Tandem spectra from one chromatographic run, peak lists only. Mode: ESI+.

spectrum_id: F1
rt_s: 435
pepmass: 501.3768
mz_array: [121.0682,142.9508,297.0998,480.3474,498.2508,498.2998,498.3623,499.2808,499.3756,501.3771]
intensity_array: [1,4,2,1,2,3,1,2,26,100]

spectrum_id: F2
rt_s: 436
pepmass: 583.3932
mz_array: [81.0320,117.0939,133.0849,215.1427,233.1462,244.1708,580.3813,581.2896,581.4039,583.3978]
intensity_array: [7,5,5,8,6,11,5,9,10,100]

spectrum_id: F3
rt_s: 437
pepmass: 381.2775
mz_array: [105.0679,114.1323,150.9877,164.9282,173.1134,211.1491,271.2078,315.2997,379.2834,381.2782]
intensity_array: [7,7,6,6,8,6,8,7,44,100]

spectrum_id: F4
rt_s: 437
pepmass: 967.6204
mz_array: [615.4471,756.3423,831.9888,852.7799,921.6059,963.6030,963.6628,964.5511,965.6558,967.6163]
intensity_array: [5,4,6,4,6,4,10,4,4,100]

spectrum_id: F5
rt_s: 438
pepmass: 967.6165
mz_array: [87.0428,347.1121,643.3728,821.1667,893.4809,921.5956,963.6742,964.6578,965.6707,967.6174]
intensity_array: [9,6,9,6,6,7,7,6,11,100]

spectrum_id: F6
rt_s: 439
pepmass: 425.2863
mz_array: [143.0915,152.9888,180.9890,181.1542,185.1270,202.0163,227.1705,282.1086,311.0937,425.2906]
intensity_array: [7,5,15,5,5,8,4,4,5,100]

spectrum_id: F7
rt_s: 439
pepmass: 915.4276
mz_array: [179.0680,259.0382,315.0970,527.2380,545.2475,601.3114,602.3166,603.3214]
intensity_array: [5,5,11,5,4,100,31,6]

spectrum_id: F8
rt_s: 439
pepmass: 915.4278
mz_array: [259.0339,315.0977,499.2427,527.2430,545.2487,601.3124,602.3151,603.3215]
intensity_array: [5,10,3,4,5,100,26,6]

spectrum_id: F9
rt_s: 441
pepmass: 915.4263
mz_array: [179.0679,259.0335,315.0970,527.2394,545.2526,601.3105,602.3147,603.3162]
intensity_array: [5,5,9,4,3,100,32,8]

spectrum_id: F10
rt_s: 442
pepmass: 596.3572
mz_array: [179.0685,180.9896,235.0013,259.0361,262.9951,315.0959,499.2446,545.2434,579.3307,580.3311]
intensity_array: [34,34,29,31,100,76,22,39,100,29]

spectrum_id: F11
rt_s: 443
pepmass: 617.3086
mz_array: [142.9475,269.1386,270.1398,319.1245,401.2883,599.4289,613.9122,614.4267,615.4570,617.3019]
intensity_array: [12,17,10,9,21,9,10,26,14,100]

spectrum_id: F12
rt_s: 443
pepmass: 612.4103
mz_array: [83.0849,107.0521,175.1338,244.1673,269.1379,317.1719,505.2002,609.3598,610.4174,612.4114]
intensity_array: [10,9,8,15,10,12,10,18,9,100]

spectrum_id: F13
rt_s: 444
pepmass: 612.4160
mz_array: [117.0899,215.1496,411.3565,505.3462,554.4297,609.3000,609.3710,609.9398,610.4407,612.4199]
intensity_array: [15,7,9,8,6,6,12,7,11,100]

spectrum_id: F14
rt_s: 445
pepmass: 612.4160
mz_array: [117.0915,215.1468,273.1815,315.0991,608.8884,609.3115,609.3867,609.9250,610.4519,612.4153]
intensity_array: [15,6,5,7,5,7,10,7,6,100]

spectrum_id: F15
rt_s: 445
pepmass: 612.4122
mz_array: [117.0894,175.1345,233.1743,273.1872,315.0983,595.3228,609.3535,609.9338,610.4532,612.4149]
intensity_array: [6,4,5,4,6,7,4,5,5,100]

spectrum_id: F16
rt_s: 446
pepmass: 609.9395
mz_array: [99.0813,117.0911,175.1344,180.9933,244.1726,302.2032,429.3765,595.3212,601.9288,608.3724]
intensity_array: [45,95,85,70,100,42,65,82,55,100]

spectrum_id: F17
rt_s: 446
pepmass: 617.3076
mz_array: [179.0687,259.0334,269.1409,275.0264,315.0966,401.2954,561.2340,613.9130,614.4229,617.3063]
intensity_array: [6,5,7,4,11,4,5,8,6,100]

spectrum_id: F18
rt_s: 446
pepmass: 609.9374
mz_array: [117.0901,163.0537,233.1748,244.1671,279.2403,601.4283,606.3949,607.3812,608.3308,608.3815]
intensity_array: [81,41,64,60,42,35,31,35,47,100]

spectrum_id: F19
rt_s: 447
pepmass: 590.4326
mz_array: [108.0852,117.0916,137.1108,166.1311,175.1321,176.1375,204.1520,233.1750,262.1903,291.2277]
intensity_array: [45,100,32,43,59,30,32,93,24,22]

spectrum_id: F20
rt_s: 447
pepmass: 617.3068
mz_array: [179.0667,269.1333,275.0276,315.1034,333.1163,401.2873,613.9094,614.4111,615.4358,617.3058]
intensity_array: [10,10,4,12,4,4,5,10,3,100]

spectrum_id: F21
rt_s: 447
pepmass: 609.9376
mz_array: [115.0778,175.1339,215.1496,244.1667,302.2020,418.2429,601.4202,601.9307,607.4126,608.3674]
intensity_array: [55,100,83,67,64,60,81,62,71,68]

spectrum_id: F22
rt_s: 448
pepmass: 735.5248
mz_array: [142.9465,311.2031,319.2262,321.2581,425.2344,574.4698,683.4510,714.8221,732.4496,735.5223]
intensity_array: [4,4,4,4,5,7,5,4,9,100]

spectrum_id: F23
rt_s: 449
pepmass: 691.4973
mz_array: [163.1405,301.0338,336.1393,391.2039,685.4318,688.4494,689.3604,689.4047,689.4643,691.4977]
intensity_array: [4,4,3,3,4,4,7,5,5,100]

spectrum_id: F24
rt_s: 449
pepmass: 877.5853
mz_array: [304.2837,309.2819,310.2846,642.0726,863.5938,873.6108,874.5698,875.5151,875.5898,877.5854]
intensity_array: [5,7,6,4,6,5,5,6,8,100]

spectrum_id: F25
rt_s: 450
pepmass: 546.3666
mz_array: [177.0536,179.0686,195.0651,223.0608,251.0548,269.0659,307.1144,325.1267,381.1920,455.2671]
intensity_array: [63,25,22,62,100,30,20,45,93,64]

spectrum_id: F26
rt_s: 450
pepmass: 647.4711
mz_array: [85.1027,221.1251,321.2435,331.2270,337.0611,337.1046,338.1082,645.3434,645.4419,647.4709]
intensity_array: [3,3,3,3,3,59,10,3,4,100]

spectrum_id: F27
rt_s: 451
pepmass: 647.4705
mz_array: [117.0762,337.1064,338.1136,354.2026,392.2698,522.1199,641.4056,641.9175,644.4073,647.4713]
intensity_array: [5,73,9,4,4,4,6,9,4,100]

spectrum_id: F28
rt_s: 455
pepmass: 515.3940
mz_array: [101.0941,128.0634,197.1178,405.0721,464.6954,482.3267,509.2834,513.3499,513.3861,515.3917]
intensity_array: [2,2,2,2,3,2,2,12,4,100]

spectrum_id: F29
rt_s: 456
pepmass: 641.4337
mz_array: [99.0791,117.0935,215.1443,325.2002,337.1085,338.1167,638.9567,639.3628,639.4202,641.4360]
intensity_array: [4,16,5,15,11,4,6,5,3,100]

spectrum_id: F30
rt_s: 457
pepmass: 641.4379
mz_array: [117.0934,175.1345,215.1483,244.1642,325.2006,337.1019,638.9583,639.3542,639.4371,641.4365]
intensity_array: [5,6,5,7,20,12,7,5,5,100]

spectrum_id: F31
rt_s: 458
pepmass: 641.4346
mz_array: [117.0901,302.2103,325.1958,331.2317,337.1081,389.2530,630.4438,638.9513,639.4432,641.4366]
intensity_array: [6,4,9,4,5,4,4,4,7,100]

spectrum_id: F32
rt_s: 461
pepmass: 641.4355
mz_array: [175.1334,215.1451,244.1645,273.1837,325.1965,326.2050,337.1011,638.9499,639.4704,641.4360]
intensity_array: [7,7,7,5,17,7,16,6,9,100]

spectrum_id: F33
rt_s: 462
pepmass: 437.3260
mz_array: [119.0389,121.0993,122.1067,135.1180,163.1469,207.1820,215.1792,257.1504,374.8132,437.3215]
intensity_array: [5,6,5,7,6,5,5,5,5,100]

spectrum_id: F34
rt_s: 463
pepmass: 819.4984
mz_array: [85.1016,191.0758,245.0067,263.1472,365.1303,411.1865,445.3183,816.5273,817.5563,819.4948]
intensity_array: [6,4,5,4,6,7,6,5,6,100]

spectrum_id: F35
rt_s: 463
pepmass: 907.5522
mz_array: [145.0905,233.1747,313.2368,401.2863,483.3798,864.6010,903.5135,904.6401,905.6290,907.5525]
intensity_array: [3,4,4,3,6,3,5,4,3,100]

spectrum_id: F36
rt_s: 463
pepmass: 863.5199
mz_array: [321.2720,337.1013,446.3168,477.2475,551.3220,552.2250,552.3294,553.3326,861.5779,863.5229]
intensity_array: [3,4,4,4,69,3,8,4,4,100]

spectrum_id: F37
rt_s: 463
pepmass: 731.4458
mz_array: [101.0721,173.0204,236.1331,241.1751,423.1871,704.0735,728.5562,729.4348,729.5423,731.4448]
intensity_array: [6,4,5,5,4,4,4,6,4,100]

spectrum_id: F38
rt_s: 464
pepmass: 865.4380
mz_array: [133.0836,337.1131,362.0033,489.3333,551.3156,552.3288,553.3195,863.5227]
intensity_array: [3,3,3,4,25,8,3,100]

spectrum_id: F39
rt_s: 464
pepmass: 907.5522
mz_array: [85.1028,245.1921,635.1199,648.2203,851.6688,904.6253,904.8276,905.5505,905.6510,907.5493]
intensity_array: [4,2,2,3,3,3,4,3,2,100]

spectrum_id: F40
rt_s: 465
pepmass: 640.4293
mz_array: [185.1151,214.1414,325.1951,326.2035,337.1035,637.3849,637.4427,637.9648,638.3703,640.4313]
intensity_array: [14,11,31,9,21,15,10,9,9,100]

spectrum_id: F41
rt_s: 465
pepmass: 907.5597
mz_array: [378.9669,391.2063,401.2911,431.2472,445.3212,483.3825,593.3242,903.6436,904.6184,907.5505]
intensity_array: [3,3,6,3,6,3,9,4,3,100]

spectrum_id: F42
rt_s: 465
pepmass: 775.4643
mz_array: [89.0615,151.9085,415.1928,615.4976,771.4808,772.5778,773.4526,773.5042,773.5514,775.4706]
intensity_array: [4,4,5,4,4,4,4,7,7,100]

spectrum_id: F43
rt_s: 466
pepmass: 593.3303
mz_array: [101.0607,233.1893,310.3320,537.2739,575.4602,590.3953,590.9073,591.3475,591.4247,593.3333]
intensity_array: [12,6,6,18,7,6,8,10,8,100]

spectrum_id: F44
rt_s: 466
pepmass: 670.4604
mz_array: [101.0689,117.0931,223.0970,225.2207,365.1385,667.4428,667.5213,667.9749,668.4827,670.4584]
intensity_array: [15,16,10,9,32,14,22,16,31,100]

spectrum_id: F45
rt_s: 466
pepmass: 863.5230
mz_array: [253.9101,313.2367,489.3524,549.2982,551.3282,552.3299,860.5762,861.5024,861.5599,863.5233]
intensity_array: [3,3,4,3,5,5,3,4,4,100]

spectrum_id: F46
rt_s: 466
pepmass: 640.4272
mz_array: [115.0763,185.1215,243.1585,325.2007,337.1044,338.1058,637.9467,638.4475,638.5206,640.4277]
intensity_array: [13,15,12,36,25,23,13,13,12,100]

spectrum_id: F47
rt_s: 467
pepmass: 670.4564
mz_array: [117.0907,175.1362,186.1246,325.2010,365.1404,371.2406,667.5094,668.4607,668.5071,670.4566]
intensity_array: [12,7,7,10,10,6,21,6,11,100]

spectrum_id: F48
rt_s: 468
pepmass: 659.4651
mz_array: [85.0992,117.0921,175.1316,186.1217,215.1393,233.1782,244.1698,273.1955,291.2117,657.4641]
intensity_array: [18,100,55,21,32,39,27,18,19,24]

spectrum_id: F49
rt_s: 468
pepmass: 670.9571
mz_array: [117.0906,175.1348,215.1448,244.1683,660.4746,667.5242,667.9727,668.4814,668.9700,670.9594]
intensity_array: [13,6,16,6,6,14,15,16,7,100]

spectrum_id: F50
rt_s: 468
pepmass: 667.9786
mz_array: [175.1327,233.1738,302.2107,325.2059,357.2636,365.1398,401.2919,665.4359,666.4370,667.9816]
intensity_array: [39,34,23,26,25,15,35,100,28,34]

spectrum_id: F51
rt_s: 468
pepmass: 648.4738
mz_array: [101.0992,117.0911,166.1322,175.1329,233.1771,291.2094,337.0319,337.1056,338.1080,645.4708]
intensity_array: [7,23,9,25,18,6,7,100,15,11]

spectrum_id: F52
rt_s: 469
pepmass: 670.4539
mz_array: [117.0906,175.1308,186.1259,273.1877,365.1325,447.2880,667.9855,668.4783,668.5231,670.4606]
intensity_array: [7,5,8,5,4,4,10,4,4,100]

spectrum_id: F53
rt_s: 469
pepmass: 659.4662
mz_array: [99.0791,101.0969,115.0713,117.0923,186.1250,215.1479,233.1740,244.1662,447.2988,621.4084]
intensity_array: [20,21,16,100,35,17,19,29,21,17]

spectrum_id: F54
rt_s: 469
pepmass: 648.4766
mz_array: [117.0921,166.1285,175.1314,176.1369,184.1489,204.1545,233.1758,337.1059,338.1143,645.4677]
intensity_array: [53,7,21,6,6,8,21,100,8,6]

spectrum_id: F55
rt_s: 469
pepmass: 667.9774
mz_array: [117.0896,175.1339,244.1672,325.1945,331.2303,365.1367,401.2889,665.4351,666.4325,667.9783]
intensity_array: [73,36,30,33,48,41,25,100,60,72]

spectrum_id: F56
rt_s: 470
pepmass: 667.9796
mz_array: [117.0918,175.1299,233.1750,357.2604,365.1324,505.3344,659.9692,665.4373,666.4377,667.9791]
intensity_array: [53,51,38,62,76,37,37,100,76,75]

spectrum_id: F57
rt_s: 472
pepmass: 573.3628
mz_array: [165.0218,167.0330,183.0282,211.0208,239.0201,257.0299,313.0915,369.1482,499.2962,571.3594]
intensity_array: [24,15,20,13,15,100,28,12,17,12]

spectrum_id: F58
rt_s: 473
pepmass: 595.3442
mz_array: [87.0462,310.3106,465.2131,537.2613,539.2866,540.2919,592.3871,593.3246,593.5977,595.3413]
intensity_array: [4,8,5,7,9,5,4,26,4,100]

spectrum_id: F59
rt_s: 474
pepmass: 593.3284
mz_array: [87.0427,171.0807,309.3214,310.3103,311.3185,538.2818,575.4733,591.4127,591.4504,593.3332]
intensity_array: [5,4,4,6,5,4,5,6,9,100]

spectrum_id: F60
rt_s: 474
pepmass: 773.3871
mz_array: [124.0917,133.0864,184.0829,315.0963,337.1054,499.2372,769.5129,770.5234,771.5292,773.3834]
intensity_array: [24,34,36,30,31,37,46,26,27,100]

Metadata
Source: Homo sapiens
Acquired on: maXis
Sample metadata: material: feces
Study: Danone fermentation study
Accession: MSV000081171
